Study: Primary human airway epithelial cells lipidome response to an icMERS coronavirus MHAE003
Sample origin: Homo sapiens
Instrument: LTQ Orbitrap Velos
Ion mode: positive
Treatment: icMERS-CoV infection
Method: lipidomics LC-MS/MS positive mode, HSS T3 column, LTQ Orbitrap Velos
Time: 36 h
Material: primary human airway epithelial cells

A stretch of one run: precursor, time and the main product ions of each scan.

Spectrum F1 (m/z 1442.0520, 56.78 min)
361.3740	5
364.3437	17
577.6964	100
601.7913	15
700.6963	6
718.6313	82
724.7444	87
742.9155	10
786.8480	5
941.0255	29

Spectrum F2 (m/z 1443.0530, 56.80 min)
337.4180	10
390.4342	21
577.6683	100
578.6768	14
579.7044	6
585.7607	8
718.7074	74
725.7666	13
726.7379	75
967.0752	17

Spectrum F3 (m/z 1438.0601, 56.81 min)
577.6913	60
578.7024	100
579.6945	39
718.6566	31
719.7183	51
720.7521	30

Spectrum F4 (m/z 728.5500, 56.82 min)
337.4001	17
338.4010	21
389.4361	8
390.4513	83
391.4323	100
392.4195	26
709.7814	31
710.7732	18

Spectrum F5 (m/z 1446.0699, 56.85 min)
390.4702	35
577.7509	100
578.7714	100
579.7853	41
718.7882	53
719.7668	83
720.8792	36
726.8297	56
727.8357	73
728.7910	54

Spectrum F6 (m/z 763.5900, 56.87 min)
184.1672	100
185.1401	39
186.1226	21
187.0943	4

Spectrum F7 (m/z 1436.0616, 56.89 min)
125.9961	6
577.5175	100
786.5663	6
1158.9126	6
1162.5273	8
1246.7893	12
1268.5989	9
1297.2574	12
1298.5842	9
1422.0521	6

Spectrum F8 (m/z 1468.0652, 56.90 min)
361.3588	17
390.3987	35
577.6660	69
578.6650	65
718.6497	45
719.7552	35
750.7880	90
751.8215	100
769.8229	15
968.0096	25

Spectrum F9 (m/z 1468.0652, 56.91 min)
361.3808	12
390.4080	27
577.6816	76
601.8181	6
609.8286	9
627.7111	13
718.6830	46
750.7021	100
768.8555	10
966.9004	20

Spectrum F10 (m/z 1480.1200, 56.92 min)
106.9112	7
184.0728	100
365.8824	7
544.4924	6
619.9029	6
1132.3912	6
1245.9667	10
1252.4290	6
1262.6653	7
1297.5474	14

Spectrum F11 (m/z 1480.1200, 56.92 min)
577.7565	44
612.7690	17
718.7693	100
719.9420	61
720.9402	48
760.8463	69
761.8364	97
762.8893	83
768.8890	19
775.9264	17

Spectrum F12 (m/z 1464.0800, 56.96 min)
577.7490	53
578.7512	73
603.7847	59
604.7684	100
605.7783	57
718.8152	31
719.8196	44
744.7797	43
745.8008	79
746.7692	40

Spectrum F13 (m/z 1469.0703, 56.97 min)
390.4346	22
603.7362	98
604.7362	100
726.7357	61
727.8372	71
744.7803	69
745.7842	66
751.8922	12
752.8156	13
994.1155	17

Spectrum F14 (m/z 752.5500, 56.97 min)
361.4264	12
362.4287	23
363.4186	16
390.4536	61
391.4657	100
392.4402	52
611.7731	39
734.8157	37

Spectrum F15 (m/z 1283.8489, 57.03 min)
444.5088	32
583.5697	38
745.9793	46
760.8810	100
761.9493	35
787.0067	45
960.6819	32
1212.4158	52
1227.6321	66
1252.2029	49

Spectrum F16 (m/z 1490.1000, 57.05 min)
603.8026	76
604.7607	100
605.7455	57
744.7800	55
745.8412	83
746.8074	37

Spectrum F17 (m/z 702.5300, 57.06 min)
338.3882	23
364.4085	81
365.3988	94
366.3858	43
390.4132	24
391.4229	34
392.3912	18
561.7150	100
683.7263	19
684.7628	32

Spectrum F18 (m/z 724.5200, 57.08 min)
361.4455	30
364.4098	100
365.0331	7
390.4609	6
583.8099	4
625.7365	4
680.7416	4
706.7313	16

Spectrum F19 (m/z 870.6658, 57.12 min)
184.1877	26
629.7295	9
685.8455	67
811.9164	12
812.9017	100
838.9972	6
840.3500	7
852.4448	9
853.0740	13
853.8854	7

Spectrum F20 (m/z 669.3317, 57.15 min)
295.3638	86
340.0977	25
650.8704	10
652.3545	100

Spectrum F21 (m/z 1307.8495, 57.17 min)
786.8960	44
1016.1439	58
1017.1489	100
1076.2019	18
1102.9208	43
1105.0590	20
1136.0801	19
1249.1161	39
1290.4183	40
1291.7496	30

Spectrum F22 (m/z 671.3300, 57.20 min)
340.2531	6
341.2809	7
342.2169	14
653.2336	24
654.4459	100

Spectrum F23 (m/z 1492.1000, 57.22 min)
603.8652	32
604.8230	85
605.8005	100
606.8997	52
744.7802	27
745.8263	50
746.8518	60
747.8155	49
748.9152	21
760.8453	9

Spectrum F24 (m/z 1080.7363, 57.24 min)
576.7692	32
594.8337	12
756.9480	4
900.9802	10
918.9598	11
1063.0167	100

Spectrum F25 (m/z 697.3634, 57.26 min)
566.9258	39
573.7356	27
580.7824	55
599.6749	50
640.8705	40
641.7649	22
661.8181	18
678.9311	52
679.8590	100
680.7564	52

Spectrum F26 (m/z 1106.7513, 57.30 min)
408.2245	34
541.5671	60
545.7852	42
596.4907	35
825.0579	37
836.0612	48
844.9739	65
883.8846	34
956.9814	51
1035.8132	100

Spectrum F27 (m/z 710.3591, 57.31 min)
164.0072	9
184.0730	13
266.2834	46
267.2865	32
283.2609	11
290.2827	6
292.2991	93
293.3023	100
603.5028	8
667.4648	10

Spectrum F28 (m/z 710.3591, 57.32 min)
371.7778	28
530.7529	20
650.8140	22
651.9001	31
653.7863	32
654.7767	26
667.8427	100
691.8865	31
692.8060	58
693.7544	23

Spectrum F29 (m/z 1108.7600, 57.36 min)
309.3533	56
310.3800	65
525.3719	60
553.3175	38
734.4270	71
799.8080	38
968.1553	100
1076.9764	48
1090.6467	65
1091.2533	75

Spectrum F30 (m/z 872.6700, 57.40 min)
184.2380	19
246.2209	8
617.7944	24
636.9094	7
687.8608	100
786.8521	28
787.8762	55
813.8507	21
814.8668	76
854.9756	28

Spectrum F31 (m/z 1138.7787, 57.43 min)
406.3066	36
536.5276	26
653.0031	80
815.0895	50
1094.2955	30
1105.3636	52
1107.2404	42
1108.2427	48
1121.0448	100
1132.3958	38

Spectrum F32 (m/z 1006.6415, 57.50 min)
309.2782	100
310.2813	86
311.2844	23

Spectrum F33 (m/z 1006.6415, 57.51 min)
309.3843	100
310.3787	65
353.4277	5

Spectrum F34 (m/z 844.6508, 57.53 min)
505.5745	10
506.5356	8
587.7799	6
588.8070	15
589.7026	25
657.8375	5
658.8507	7
659.7874	100
786.9053	14
826.9089	7

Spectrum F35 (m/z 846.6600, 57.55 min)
184.1141	100
184.9005	6
556.7102	5
562.1127	4
659.8174	7
660.8895	12
661.8608	91
663.7472	6
788.9153	4
829.0320	32

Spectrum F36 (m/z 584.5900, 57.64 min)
296.3302	19
299.3177	7
454.4605	9
468.4760	9
482.4915	9
496.5074	7
510.5229	9
528.3668	8
566.5855	12
584.5958	100

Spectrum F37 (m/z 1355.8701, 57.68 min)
529.7977	20
666.9960	38
786.9076	96
787.8563	100
829.0283	21
1065.0979	48
1069.2817	28
1153.0388	35
1269.5369	22
1303.5524	32

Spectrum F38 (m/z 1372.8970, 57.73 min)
728.5440	36
769.4962	29
774.8636	51
786.7991	68
787.8370	100
788.9093	100
1004.1838	32
1028.1266	36
1071.1085	43
1208.4226	30

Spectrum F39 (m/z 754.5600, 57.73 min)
363.4078	18
364.4000	30
365.4162	20
390.4085	61
391.4031	100
392.3968	55
695.7148	5
735.7633	5
736.7842	39

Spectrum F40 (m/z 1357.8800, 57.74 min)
667.9451	14
745.9585	13
774.7994	100
788.7827	11
816.5215	14
1067.1152	21
1154.2084	16
1155.2452	11
1281.4246	20
1340.2698	46

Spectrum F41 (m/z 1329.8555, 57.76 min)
721.9219	15
744.8918	45
745.8794	33
746.9188	15
760.8713	16
761.9319	16
762.7964	16
1039.1003	100
1127.0022	13
1312.2622	19

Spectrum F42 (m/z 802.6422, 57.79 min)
184.1410	44
453.4935	25
471.4559	9
499.5910	39
603.7792	11
617.8452	18
661.8848	25
741.8054	18
744.6931	100
784.9259	38

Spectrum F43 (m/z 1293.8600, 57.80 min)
349.4055	100
577.5517	54
732.9562	66
1038.0535	79
1079.7423	51
1089.9772	49
1218.1910	99
1230.9039	66
1247.3175	55
1259.8138	49

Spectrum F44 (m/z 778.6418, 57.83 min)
95.0853	4
97.1007	3
121.1009	4
124.9990	4
135.1166	4
184.0728	100
185.0765	32
186.0771	30
187.0810	4
265.2518	7

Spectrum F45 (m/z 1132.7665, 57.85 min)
389.2994	42
616.9813	54
628.7891	74
645.9123	32
646.7849	100
980.8879	30
1059.2155	36
1085.6512	40
1106.5862	37
1114.2196	37

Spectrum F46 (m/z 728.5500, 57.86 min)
363.4507	20
364.4198	100
365.4088	76
366.4052	14
388.3831	9
390.4052	31
391.4247	28
587.7471	97
709.7708	30
710.7549	16

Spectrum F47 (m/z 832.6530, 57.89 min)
184.0729	21
246.0883	100
248.1041	4
269.2464	3
309.2780	3
339.2888	4
396.3620	10
494.3380	19

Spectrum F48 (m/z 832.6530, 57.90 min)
246.2266	66
355.3005	6
494.5314	100
577.8497	6
587.8397	6
647.9043	12
691.8887	5
773.8169	15
775.0153	5
814.8979	38

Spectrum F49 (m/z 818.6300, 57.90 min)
104.1070	3
146.9813	9
184.0728	100
185.0763	6
613.5547	4
633.5739	16
635.5390	6
759.5290	12
818.6320	5

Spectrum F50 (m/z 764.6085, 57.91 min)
184.1832	89
185.1104	7
186.1061	4
387.4575	4
390.4357	100
404.4744	5
579.7506	7
623.7561	4
746.7675	24

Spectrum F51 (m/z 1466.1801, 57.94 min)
720.8256	92
721.8295	100
722.8074	24
734.8482	11
735.8421	13
744.8384	52
745.8459	68
746.8225	24
758.8475	12
759.8654	13

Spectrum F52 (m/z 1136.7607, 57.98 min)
531.5952	30
628.8839	43
748.9241	30
765.1222	100
777.0486	63
809.6359	36
975.1810	90
1119.2822	86
1120.1686	77
1125.7842	73

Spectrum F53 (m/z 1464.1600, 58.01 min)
718.9305	7
719.8812	8
720.8599	100
734.8423	13
744.8699	67
745.8599	6
758.8179	12
904.0190	5
928.0535	8
1405.5952	6

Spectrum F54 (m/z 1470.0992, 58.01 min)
363.4356	8
603.7308	100
721.9471	11
722.8401	14
726.7019	40
744.1429	11
744.7982	62
747.8986	8
748.8528	11
967.1392	13

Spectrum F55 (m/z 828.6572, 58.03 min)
184.1353	20
587.7780	5
629.7998	14
643.7925	83
687.8801	23
707.8358	5
741.8236	9
769.8676	11
770.8011	100
810.9379	17

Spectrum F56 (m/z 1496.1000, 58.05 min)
603.8274	11
629.7542	100
720.7767	13
721.9091	10
726.7603	29
769.7861	8
770.8092	59
774.8400	10
775.9107	13
992.9673	16

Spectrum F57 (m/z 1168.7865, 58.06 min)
482.7118	35
581.4423	49
582.5723	53
608.6647	84
682.9432	100
826.9756	32
989.0184	39
1006.4740	57
1007.1240	89
1151.1929	84

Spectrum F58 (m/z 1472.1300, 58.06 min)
603.7542	55
604.7223	100
605.7610	34
726.8524	23
727.8410	31
728.8622	22
744.7689	35
745.8125	51
746.7493	40
969.0782	21

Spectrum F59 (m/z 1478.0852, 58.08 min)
718.8906	19
726.7023	62
732.8610	22
734.8574	34
744.9036	37
746.8152	22
752.7671	100
758.9612	18
760.8975	21
975.1311	31

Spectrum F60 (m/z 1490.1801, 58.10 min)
720.8016	14
744.8154	100
745.8268	56
746.8369	93
758.8529	18
759.8255	8
760.8240	10
770.8224	10
927.8511	10
1431.4851	6

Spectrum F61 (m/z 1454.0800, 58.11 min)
364.3679	37
365.4506	19
585.7690	10
586.7842	13
720.9698	15
726.8285	76
727.8137	100
728.8193	63
950.0311	21
951.1687	12

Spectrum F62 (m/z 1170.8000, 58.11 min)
500.3986	37
682.4954	67
685.0547	81
718.1404	38
745.1609	55
761.8015	39
798.6208	52
847.1024	65
1009.0084	100
1139.0543	56

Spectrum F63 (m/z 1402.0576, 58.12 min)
313.3789	4
364.3818	36
535.7264	6
585.8358	8
658.7660	3
676.7545	38
708.8491	4
726.6924	100
899.0930	18
949.0861	12

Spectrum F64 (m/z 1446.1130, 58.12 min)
364.3471	11
578.8115	12
603.8131	10
629.8115	100
676.7106	15
718.9789	5
720.9442	7
727.8462	7
770.7552	79
993.1652	6

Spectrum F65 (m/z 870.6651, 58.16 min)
104.1068	7
184.0728	100
307.2623	18
309.2782	26
408.1515	3
673.9443	3

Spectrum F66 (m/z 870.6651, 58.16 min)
184.1281	8
506.6539	8
604.6931	9
614.8350	13
615.8289	27
685.9235	100
807.9746	7
812.0625	12
812.9642	89
852.8638	21

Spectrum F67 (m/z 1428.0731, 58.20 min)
364.3911	38
390.4482	14
561.7939	10
585.7542	6
702.7969	56
726.7605	100
752.9329	10
925.1713	20
949.1769	12
975.2084	12

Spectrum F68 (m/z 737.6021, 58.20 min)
198.2398	12
316.3434	13
341.2993	4
481.5590	100
540.6172	37
662.7556	72
705.7864	5

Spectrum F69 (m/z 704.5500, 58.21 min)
313.3904	7
340.4192	27
364.3730	79
365.3917	100
366.3794	47
390.3930	38
391.4040	60
392.4209	30
685.7772	29
686.7592	43

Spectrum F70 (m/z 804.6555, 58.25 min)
184.2014	25
439.5180	6
605.8796	19
619.8281	63
662.7925	9
663.8577	100
745.7678	17
746.9482	24
786.9015	27
787.7089	8

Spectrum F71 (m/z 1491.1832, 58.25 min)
744.8926	11
745.9791	17
746.8767	100
747.8603	25
748.8817	4
760.8800	14
929.9248	8
1433.6112	3

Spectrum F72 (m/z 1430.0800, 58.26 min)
390.4550	11
702.8539	52
703.8511	54
704.8097	38
726.8011	43
727.8160	100
728.7783	68
950.0745	13
951.2318	20
977.1494	12

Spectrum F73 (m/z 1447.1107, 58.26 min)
603.7477	47
604.8369	96
605.8856	36
702.7639	20
703.8953	30
744.9411	47
745.8950	48
746.7703	100
839.9786	9
969.1306	16

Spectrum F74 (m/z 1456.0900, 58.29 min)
390.4309	28
612.8345	11
702.8309	29
703.8308	25
704.8540	18
752.7986	56
753.8515	100
754.8594	64
953.1897	12
976.2172	12

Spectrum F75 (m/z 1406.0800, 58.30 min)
390.4635	11
561.9709	7
562.7249	16
702.7743	62
703.8101	100
704.8491	50
925.1732	6
926.0913	17
927.1230	23
952.2305	7

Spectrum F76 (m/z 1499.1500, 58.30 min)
655.8013	100
656.8147	84
702.7810	29
703.8778	14
746.8541	32
747.8832	37
752.9094	13
796.3059	23
796.9767	66
797.8115	75

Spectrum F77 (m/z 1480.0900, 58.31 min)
720.8849	73
727.9162	50
728.8303	45
734.8275	53
746.8606	100
747.8264	54
752.8090	48
753.8406	82
760.8565	55
778.8959	48

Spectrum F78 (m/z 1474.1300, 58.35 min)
629.7787	55
630.7644	100
631.7730	52
702.8390	6
703.8232	14
770.8151	41
771.8351	79
772.8006	52
994.0955	10
995.2333	11

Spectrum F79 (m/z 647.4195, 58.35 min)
479.2330	13
535.2956	76
591.3583	100
647.4207	57

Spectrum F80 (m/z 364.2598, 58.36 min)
266.4216	100
267.0385	12

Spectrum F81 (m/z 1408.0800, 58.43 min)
365.4048	33
563.7491	15
564.8436	17
702.7205	34
703.7802	100
704.7286	75
705.8314	87
706.8176	34
927.1230	19
928.2057	31

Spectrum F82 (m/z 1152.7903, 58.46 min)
498.5935	81
550.5637	21
648.8121	12
666.8938	100
792.9244	14
828.8658	37
973.0664	14
991.0585	37
1077.7821	14
1135.2393	57

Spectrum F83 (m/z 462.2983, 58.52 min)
167.1819	6
419.4140	100
420.0211	7
445.3699	9

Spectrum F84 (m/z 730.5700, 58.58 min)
339.6839	40
390.7133	96
391.4532	100
392.3797	31
710.9510	7
711.8755	42
712.7762	18

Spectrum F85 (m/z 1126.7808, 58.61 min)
426.3065	10
640.9746	100
738.7727	8
755.7850	7
803.0664	13
964.9312	39
1050.5164	10
1089.4352	18
1091.2001	11
1109.2042	18

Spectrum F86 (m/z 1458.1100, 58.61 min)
390.4130	56
391.4710	36
587.8121	14
588.8383	18
589.7806	10
728.8442	73
729.8236	100
730.8618	69
978.1757	19
979.2083	30

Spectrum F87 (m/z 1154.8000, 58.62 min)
651.0653	73
667.1234	68
830.3033	100
831.0198	44
868.2079	60
880.6387	58
974.3684	46
992.9905	96
1078.9020	42
1137.2522	82

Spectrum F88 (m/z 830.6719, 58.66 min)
184.1216	6
631.9144	4
645.7498	18
688.5435	6
689.8257	100
772.7323	14
798.9113	5
812.9242	7

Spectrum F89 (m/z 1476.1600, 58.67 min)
630.8622	100
631.7681	100
632.6780	67
705.0044	54
746.9645	84
772.8665	57
773.8805	96
774.9187	58
995.3113	54
1462.1034	72

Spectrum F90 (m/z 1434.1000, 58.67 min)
563.7433	47
564.8043	43
703.8357	32
704.7631	67
705.8230	86
729.7878	93
730.8777	100
731.8013	49
732.9690	42
954.1259	39

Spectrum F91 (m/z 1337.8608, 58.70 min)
566.8093	32
770.9950	35
772.9880	100
773.8918	52
774.5723	38
972.0723	22
1117.2074	35
1135.3197	22
1205.2452	58
1321.4814	31

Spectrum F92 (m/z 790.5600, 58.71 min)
184.1381	100
185.1238	18
605.7492	99

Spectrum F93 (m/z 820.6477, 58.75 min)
104.1067	6
184.0728	86
255.2309	51
283.2624	100
311.2935	52
820.6404	8

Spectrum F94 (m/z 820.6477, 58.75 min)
184.1186	23
255.3231	42
283.3453	100
311.3816	57
634.8496	6
635.8615	26
679.7948	52
762.8722	16
802.8553	24
803.8488	6

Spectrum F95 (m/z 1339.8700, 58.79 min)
568.0544	21
569.8546	16
592.7693	18
768.3834	16
772.1371	44
772.9197	100
773.9049	74
774.9136	18
788.9424	34
1292.4689	16

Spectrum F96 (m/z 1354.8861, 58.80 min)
566.9346	18
746.8767	17
760.9493	10
770.9680	24
787.1061	10
788.0266	14
788.9452	100
789.8986	60
1233.6670	33
1350.8331	10

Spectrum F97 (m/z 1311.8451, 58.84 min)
566.7997	8
571.7529	9
574.8922	8
744.9625	15
746.8547	100
771.8657	10
1164.2629	8
1280.4023	11
1294.6194	19
1297.0660	24

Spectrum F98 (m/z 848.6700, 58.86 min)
184.0901	46
262.2592	19
661.8094	27
663.7959	50
665.7659	24
707.9126	20
788.7053	37
789.8010	81
790.9443	60
830.9529	100

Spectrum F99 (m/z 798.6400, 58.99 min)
184.1711	88
185.2329	4
655.8208	7
656.8449	12
657.8018	100

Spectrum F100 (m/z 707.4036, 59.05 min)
184.1877	13
322.1349	27
351.4174	100
352.0643	5
565.7686	16
587.7308	6
609.8475	9
688.6528	5
689.2986	6
690.4425	69
